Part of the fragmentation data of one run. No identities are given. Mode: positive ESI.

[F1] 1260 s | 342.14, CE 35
m/z,abundance
325.045,1000
324.168,658
289.065,308
306.858,176
180.099,113
306.244,84
294.119,81
271.071,76
264.127,61
144.890,52
251.270,47

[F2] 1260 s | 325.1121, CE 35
m/z,abundance
290.976,1000
272.951,268
309.032,247
290.322,230
289.011,215
260.886,142
164.991,77
271.181,69
163.007,69
270.147,50
254.947,45
260.212,43

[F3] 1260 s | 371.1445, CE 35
m/z,abundance
353.053,1000
209.100,344
281.144,105
335.050,102
280.232,54
336.176,51
354.146,43
192.063,40

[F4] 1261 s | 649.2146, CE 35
m/z,abundance
325.019,1000
631.370,762
630.636,752
639.344,223
487.396,195
507.240,193
388.384,182
468.361,165
486.446,145
515.588,143
595.365,127
613.354,112
612.020,103
397.297,92

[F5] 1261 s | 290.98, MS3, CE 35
m/z,abundance
273.109,1000
263.130,266

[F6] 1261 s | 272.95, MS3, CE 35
m/z,abundance
165.282,1000
152.886,327
85.025,222
242.850,130
144.998,129
225.122,129
242.223,124

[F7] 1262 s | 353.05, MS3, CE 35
m/z,abundance
335.101,1000
336.120,719
280.026,337
317.539,153
287.206,130
192.171,95
209.309,80
299.248,77
318.216,48

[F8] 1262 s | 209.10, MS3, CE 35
m/z,abundance
192.058,1000

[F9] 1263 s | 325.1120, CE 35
m/z,abundance
288.882,1000
271.057,253
306.958,149
258.783,127
288.195,120
162.982,104
252.957,79
144.870,60

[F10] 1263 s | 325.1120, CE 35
m/z,abundance
289.895,1000
272.041,190
308.109,171
269.235,118
259.765,106
162.894,88
253.894,60
163.961,53
270.321,48
145.014,43
248.105,43

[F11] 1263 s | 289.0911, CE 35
m/z,abundance
271.103,1000
252.961,369
126.924,304
280.119,146
199.046,131
243.001,128
144.886,126
223.044,122
210.957,106
241.029,70
162.996,60
235.096,56
109.058,49
261.016,48

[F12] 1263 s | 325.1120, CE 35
m/z,abundance
309.185,1000
270.153,925
290.747,612
250.939,520
261.017,389
273.236,367
236.841,297
255.091,281
162.839,230
215.054,197
271.050,161
283.108,159
297.095,152
269.184,141

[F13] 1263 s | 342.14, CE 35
m/z,abundance
324.947,1000
288.892,447
324.204,351
271.068,97
288.233,93
258.902,58
307.020,51

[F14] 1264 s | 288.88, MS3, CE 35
m/z,abundance
253.052,1000
270.988,832
225.026,362
211.059,307
164.856,290
108.904,277
126.917,271
181.070,232
203.112,220
215.112,186
145.072,170
204.977,85
241.222,74
98.994,68

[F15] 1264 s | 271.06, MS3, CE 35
m/z,abundance
253.060,1000
241.124,680
234.972,312
181.008,219
192.965,212
165.042,172
127.006,171
172.996,89
207.112,79
225.024,77
145.062,75
139.092,63
140.696,59
162.848,55

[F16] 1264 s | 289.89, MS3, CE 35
m/z,abundance
144.906,1000
128.089,772
195.347,638
272.228,581
287.636,554
244.349,548
230.163,493
164.326,383
262.138,343
254.273,301
165.771,244
216.264,244
245.989,231
170.344,123

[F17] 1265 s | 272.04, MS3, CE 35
m/z,abundance
242.020,1000
254.019,921
208.264,336
172.084,310
186.104,233
236.104,233
193.206,157
135.175,132
211.889,130
194.056,123
123.214,89

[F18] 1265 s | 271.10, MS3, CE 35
m/z,abundance
253.036,1000
242.923,375
126.965,331
181.155,246
193.136,189
161.130,165
196.923,155
178.931,149
168.979,123
183.131,123
216.992,113
177.010,105
225.130,96
222.925,86

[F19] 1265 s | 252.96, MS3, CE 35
m/z,abundance
235.080,1000
223.128,813
148.938,410
105.170,395
193.060,314
135.108,267
162.950,227
180.924,199
138.868,188
164.985,165
176.950,149
161.307,118
110.998,80

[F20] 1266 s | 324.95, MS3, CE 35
m/z,abundance
288.389,1000
289.132,959
258.219,192
144.892,148
162.868,138
240.491,125
253.118,107
126.943,69
258.849,53
276.374,47

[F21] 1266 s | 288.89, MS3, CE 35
m/z,abundance
270.919,1000

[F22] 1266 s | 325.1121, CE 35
m/z,abundance
288.987,1000
270.947,258
306.991,160
258.916,139
288.184,135
162.960,130
253.143,85
144.834,69
268.229,48
126.986,45

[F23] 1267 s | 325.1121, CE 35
m/z,abundance
289.863,1000
272.065,305
308.022,165
259.740,157
289.153,150
253.846,87
162.828,78
163.842,73
248.044,48
145.894,43
269.238,42

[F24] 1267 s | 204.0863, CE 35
m/z,abundance
167.901,1000
113.985,550
185.976,480
125.946,284
137.986,269
156.012,240
95.933,151
144.035,143
149.964,79
144.984,48

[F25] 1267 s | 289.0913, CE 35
m/z,abundance
270.967,1000
252.945,343
126.956,329
144.971,115
211.001,98
223.014,89
243.082,88
280.224,78
261.207,65
162.874,62
229.052,58
225.064,52
208.099,51
241.101,49

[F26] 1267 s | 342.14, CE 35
m/z,abundance
324.994,1000
288.947,610
324.214,314
270.922,149
258.326,73
306.967,62
252.991,54
179.853,51
144.836,43

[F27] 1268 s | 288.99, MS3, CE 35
m/z,abundance
271.148,1000
252.997,635
225.093,212
213.207,196
203.108,160
210.929,156
126.966,136
193.150,80
229.148,70
241.063,69
199.120,69
223.070,64
153.045,64
177.110,60

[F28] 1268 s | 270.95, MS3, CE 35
m/z,abundance
253.129,1000
193.132,588
241.135,371
96.963,246
126.996,243
234.933,237
211.063,155
144.997,134
176.766,107
243.312,98
207.109,85
212.969,82
162.977,82
225.221,82

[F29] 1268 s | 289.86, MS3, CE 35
m/z,abundance
260.297,1000
272.330,863
244.107,550
146.003,519
230.090,475
254.313,456
211.905,455
97.273,256
210.960,237
223.739,236
168.816,177
173.038,177

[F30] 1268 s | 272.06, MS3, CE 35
m/z,abundance
193.902,1000
253.975,956
235.985,414
208.202,247
198.839,159
164.985,153
242.149,126
214.096,97

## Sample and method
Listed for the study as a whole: food metagenome, blank sample
Mass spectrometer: LTQ-FT (Thermo Fisher Scientific)
Sample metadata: organism: food metagenome; food: Honey
Title: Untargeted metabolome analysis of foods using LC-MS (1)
